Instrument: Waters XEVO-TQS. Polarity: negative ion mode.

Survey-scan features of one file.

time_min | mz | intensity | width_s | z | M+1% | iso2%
6.59 | 137.192 | 2.1e6 | 16 | - | - | -
6.63 | 449.789 | 2.8e6 | 21 | - | - | -
6.68 | 265.041 | 1.8e6 | 47 | - | - | -
6.68 | 155.118 | 1.7e6 | 34 | - | - | -
6.81 | 146.795 | 2.3e6 | 16 | - | - | -
6.81 | 136.616 | 2.1e6 | 18 | - | - | -
6.81 | 264.913 | 2.0e6 | 42 | - | - | -
6.81 | 136.808 | 1.9e6 | 63 | - | - | -
6.81 | 293.273 | 1.9e6 | 16 | - | - | -
6.81 | 498.695 | 1.7e6 | 40 | - | - | -
6.81 | 265.233 | 1.6e6 | 13 | - | - | -
6.81 | 256.142 | 1.6e6 | 29 | - | - | -
6.85 | 283.158 | 3.5e6 | 11 | - | - | -
6.85 | 95.192 | 2.5e6 | 16 | - | - | -
6.85 | 164.465 | 2.0e6 | 18 | - | - | -
6.85 | 154.990 | 1.9e6 | 29 | - | - | -
6.85 | 264.657 | 1.6e6 | 11 | - | - | -
6.94 | 114.784 | 2.0e6 | 42 | - | - | -
6.94 | 266.641 | 1.9e6 | 47 | - | - | -
6.94 | 499.015 | 1.7e6 | 50 | - | - | -
6.98 | 93.208 | 1.7e6 | 18 | - | - | -
7.07 | 76.817 | 1.8e6 | 21 | - | - | -
7.11 | 449.661 | 3.9e6 | 16 | - | - | -
7.11 | 172.724 | 3.1e6 | 18 | - | - | -
7.11 | 240.970 | 2.1e6 | 34 | - | - | -
7.11 | 174.773 | 1.9e6 | 13 | - | - | -
7.20 | 96.665 | 3.2e6 | 21 | - | - | -
7.20 | 194.491 | 1.6e6 | 42 | - | - | -
7.25 | 164.722 | 5.3e6 | 29 | - | - | -
7.25 | 164.786 | 4.8e6 | 90 | - | - | -
7.25 | 216.771 | 2.4e6 | 21 | - | - | -
7.25 | 200.701 | 2.1e6 | 26 | - | - | -
7.25 | 118.817 | 1.8e6 | 47 | - | - | -
7.25 | 136.872 | 1.6e6 | 61 | - | - | -
7.29 | 164.978 | 5.5e6 | 63 | - | - | -
7.29 | 165.106 | 5.3e6 | 34 | - | - | -
7.29 | 97.049 | 3.0e6 | 18 | - | - | -
7.29 | 96.793 | 2.9e6 | 16 | - | - | -
7.29 | 240.906 | 2.8e6 | 18 | - | - | -
7.29 | 96.601 | 2.6e6 | 21 | - | - | -
7.29 | 120.738 | 2.5e6 | 24 | - | - | -
7.29 | 120.674 | 2.5e6 | 34 | - | - | -
7.29 | 96.985 | 2.4e6 | 53 | - | - | -
7.29 | 97.177 | 2.4e6 | 16 | - | - | -
7.29 | 241.034 | 2.2e6 | 16 | - | - | -
7.29 | 96.729 | 2.0e6 | 24 | - | - | -
7.29 | 292.889 | 1.8e6 | 29 | - | - | -
7.29 | 209.024 | 1.6e6 | 42 | - | - | -
7.33 | 164.914 | 6.5e6 | 37 | - | - | -
7.33 | 97.113 | 4.5e6 | 18 | - | - | -
7.33 | 96.857 | 3.4e6 | 16 | - | - | -
7.33 | 121.250 | 3.2e6 | 16 | - | - | -
7.33 | 96.921 | 3.0e6 | 16 | - | - | -
7.33 | 97.241 | 2.5e6 | 16 | - | - | -
7.33 | 114.592 | 2.3e6 | 29 | - | - | -
7.33 | 137.064 | 2.2e6 | 63 | - | - | -
7.33 | 136.808 | 2.1e6 | 21 | - | - | -
7.33 | 240.714 | 2.0e6 | 24 | - | - | -
7.33 | 96.537 | 1.9e6 | 21 | - | - | -
7.33 | 96.473 | 1.8e6 | 13 | - | - | -
7.33 | 97.305 | 1.6e6 | 18 | - | - | -
7.33 | 200.894 | 1.6e6 | 32 | - | - | -
7.38 | 128.037 | 2.0e6 | 21 | - | - | -
7.42 | 478.531 | 1.7e6 | 29 | - | - | -
7.47 | 164.465 | 3.3e6 | 32 | - | - | -
7.51 | 116.897 | 2.0e6 | 47 | - | - | -
7.51 | 116.961 | 1.9e6 | 74 | - | - | -
7.51 | 121.058 | 1.8e6 | 50 | - | - | -
7.55 | 165.042 | 5.1e6 | 76 | - | - | -
7.55 | 136.936 | 1.9e6 | 79 | - | - | -
7.64 | 217.027 | 3.0e6 | 55 | - | - | -
7.64 | 208.960 | 1.8e6 | 24 | - | - | -
7.64 | 196.988 | 1.8e6 | 16 | - | - | -
7.64 | 210.881 | 1.8e6 | 21 | - | - | -
7.64 | 136.680 | 1.7e6 | 16 | - | - | -
7.64 | 141.353 | 1.7e6 | 29 | - | - | -
7.69 | 165.298 | 3.1e6 | 42 | - | - | -
7.69 | 119.137 | 2.1e6 | 24 | - | - | -
7.69 | 174.965 | 1.9e6 | 21 | - | - | -
7.73 | 283.286 | 3.3e6 | 16 | - | - | -
7.73 | 216.707 | 2.0e6 | 66 | - | - | -
7.77 | 217.091 | 2.5e6 | 21 | - | - | -
7.77 | 232.583 | 2.1e6 | 21 | - | - | -
7.82 | 165.362 | 2.1e6 | 32 | - | - | -
7.82 | 253.069 | 1.9e6 | 18 | - | - | -
7.86 | 216.963 | 3.0e6 | 37 | - | - | -
7.86 | 127.845 | 2.0e6 | 55 | - | - | -
7.91 | 173.172 | 3.3e6 | 26 | - | - | -
7.95 | 116.704 | 2.0e6 | 16 | - | - | -
7.99 | 216.835 | 2.4e6 | 87 | - | - | -
7.99 | 174.901 | 2.2e6 | 8 | - | - | -
8.04 | 121.122 | 2.5e6 | 29 | - | - | -
8.04 | 120.802 | 2.3e6 | 24 | - | - | -
8.04 | 293.081 | 1.9e6 | 32 | - | - | -
8.08 | 197.180 | 2.1e6 | 24 | - | - | -
8.08 | 154.542 | 2.0e6 | 29 | - | - | -
8.08 | 232.519 | 1.7e6 | 37 | - | - | -
8.08 | 210.817 | 1.7e6 | 92 | - | - | -
8.08 | 154.478 | 1.7e6 | 69 | - | - | -
8.12 | 264.593 | 1.9e6 | 37 | - | - | -
8.17 | 120.738 | 2.0e6 | 26 | - | - | -
8.17 | 286.487 | 1.9e6 | 18 | - | - | -
8.21 | 172.596 | 4.9e6 | 13 | - | - | -
8.21 | 173.044 | 4.1e6 | 79 | - | - | -
8.21 | 196.796 | 1.7e6 | 82 | - | - | -
8.26 | 94.808 | 4.9e6 | 45 | - | - | -
8.26 | 173.236 | 3.1e6 | 40 | - | - | -
8.26 | 154.670 | 2.7e6 | 18 | - | - | -
8.30 | 208.512 | 1.7e6 | 55 | - | - | -
8.30 | 224.773 | 1.6e6 | 45 | - | - | -
8.34 | 209.088 | 2.5e6 | 34 | - | - | -
8.34 | 293.145 | 1.7e6 | 47 | - | - | -
8.39 | 172.532 | 4.2e6 | 21 | - | - | -
8.39 | 154.926 | 2.6e6 | 42 | - | - | -
8.39 | 216.835 | 2.5e6 | 42 | - | - | -
8.39 | 232.967 | 2.0e6 | 50 | - | - | -
8.39 | 293.017 | 1.7e6 | 84 | - | - | -
8.43 | 233.096 | 2.6e6 | 37 | - | - | -
8.43 | 195.132 | 2.6e6 | 34 | - | - | -
8.43 | 217.155 | 2.4e6 | 29 | - | - | -
8.43 | 232.775 | 2.0e6 | 53 | - | - | -
8.43 | 197.116 | 1.7e6 | 63 | - | - | -
8.43 | 195.260 | 1.7e6 | 21 | - | - | -
8.48 | 121.186 | 3.3e6 | 18 | - | - | -
8.48 | 172.468 | 2.8e6 | 55 | - | - | -
8.48 | 154.990 | 2.6e6 | 69 | - | - | -
8.48 | 208.896 | 2.2e6 | 37 | - | - | -
8.48 | 450.558 | 1.6e6 | 26 | - | - | -
8.52 | 194.812 | 2.8e6 | 13 | - | - | -
8.52 | 195.068 | 2.5e6 | 21 | - | - | -
8.52 | 194.619 | 2.5e6 | 40 | - | - | -
8.52 | 232.903 | 2.3e6 | 69 | - | - | -
8.52 | 121.058 | 1.7e6 | 32 | - | - | -
8.56 | 155.054 | 2.3e6 | 16 | - | - | -
8.56 | 173.364 | 1.7e6 | 26 | - | - | -
8.56 | 286.679 | 1.7e6 | 37 | - | - | -
8.61 | 118.817 | 1.7e6 | 47 | - | - | -
8.65 | 155.118 | 2.7e6 | 21 | - | - | -
8.65 | 117.089 | 2.1e6 | 18 | - | - | -
8.65 | 174.837 | 2.0e6 | 37 | - | - | -
8.65 | 140.649 | 2.0e6 | 29 | - | - | -
8.65 | 232.647 | 1.8e6 | 42 | - | - | -
8.70 | 172.916 | 4.7e6 | 55 | - | - | -
8.70 | 233.160 | 2.0e6 | 58 | - | - | -
8.70 | 175.093 | 1.9e6 | 29 | - | - | -
8.70 | 118.561 | 1.8e6 | 26 | - | - | -
8.70 | 127.909 | 1.8e6 | 37 | - | - | -
8.70 | 233.224 | 1.7e6 | 13 | - | - | -
8.74 | 194.940 | 3.1e6 | 16 | - | - | -
8.74 | 194.684 | 2.8e6 | 40 | - | - | -
8.74 | 194.748 | 2.6e6 | 26 | - | - | -
8.74 | 118.881 | 2.5e6 | 18 | - | - | -
8.74 | 128.037 | 1.6e6 | 18 | - | - | -
8.74 | 293.209 | 1.6e6 | 32 | - | - | -
8.78 | 172.660 | 3.8e6 | 92 | - | - | -
8.78 | 194.876 | 2.8e6 | 26 | - | - | -
8.78 | 264.913 | 2.4e6 | 16 | - | - | -
8.78 | 196.860 | 2.3e6 | 53 | - | - | -
8.78 | 154.734 | 2.1e6 | 92 | - | - | -
8.87 | 154.798 | 3.2e6 | 11 | - | - | -
8.87 | 155.246 | 2.2e6 | 13 | - | - | -
8.87 | 232.711 | 2.0e6 | 18 | - | - | -
8.87 | 208.704 | 1.6e6 | 37 | - | - | -
8.92 | 95.000 | 5.4e6 | 90 | - | - | -
8.92 | 172.852 | 4.3e6 | 34 | - | - | -
8.92 | 197.052 | 2.1e6 | 61 | - | - | -
8.92 | 136.936 | 1.7e6 | 53 | - | - | -
8.96 | 172.404 | 2.0e6 | 29 | - | - | -
8.96 | 174.709 | 1.6e6 | 42 | - | - | -
9.00 | 154.862 | 2.6e6 | 29 | - | - | -
9.00 | 233.031 | 2.5e6 | 74 | - | - | -
9.00 | 194.555 | 2.1e6 | 76 | - | - | -
9.05 | 94.552 | 4.3e6 | 66 | - | - | -
9.05 | 119.137 | 2.8e6 | 18 | - | - | -
9.05 | 208.832 | 2.5e6 | 58 | - | - | -
9.05 | 194.491 | 1.8e6 | 26 | - | - | -
9.05 | 210.945 | 1.7e6 | 34 | - | - | -
9.09 | 195.004 | 4.7e6 | 11 | - | - | -
9.09 | 172.788 | 4.4e6 | 50 | - | - | -
9.09 | 172.724 | 4.0e6 | 29 | - | - | -
9.09 | 155.054 | 2.7e6 | 21 | - | - | -
9.09 | 194.619 | 2.2e6 | 26 | - | - | -
9.09 | 195.196 | 1.9e6 | 32 | - | - | -
9.09 | 293.017 | 1.9e6 | 29 | - | - | -
9.13 | 232.839 | 2.2e6 | 45 | - | - | -
9.13 | 209.088 | 2.2e6 | 29 | - | - | -
9.13 | 208.768 | 1.7e6 | 26 | - | - | -
9.13 | 286.871 | 1.7e6 | 92 | - | - | -
9.18 | 94.616 | 4.3e6 | 55 | - | - | -
9.18 | 232.903 | 2.8e6 | 26 | - | - | -
9.18 | 232.519 | 1.7e6 | 29 | - | - | -
9.22 | 173.108 | 4.3e6 | 24 | - | - | -
9.22 | 94.680 | 4.1e6 | 79 | - | - | -
9.27 | 172.980 | 4.3e6 | 21 | - | - | -
9.27 | 155.182 | 2.3e6 | 18 | - | - | -
9.27 | 196.604 | 2.0e6 | 18 | - | - | -
9.27 | 117.153 | 1.8e6 | 50 | - | - | -
9.31 | 286.551 | 2.3e6 | 13 | - | - | -
9.31 | 209.152 | 1.9e6 | 87 | - | - | -
9.35 | 94.936 | 5.7e6 | 71 | - | - | -
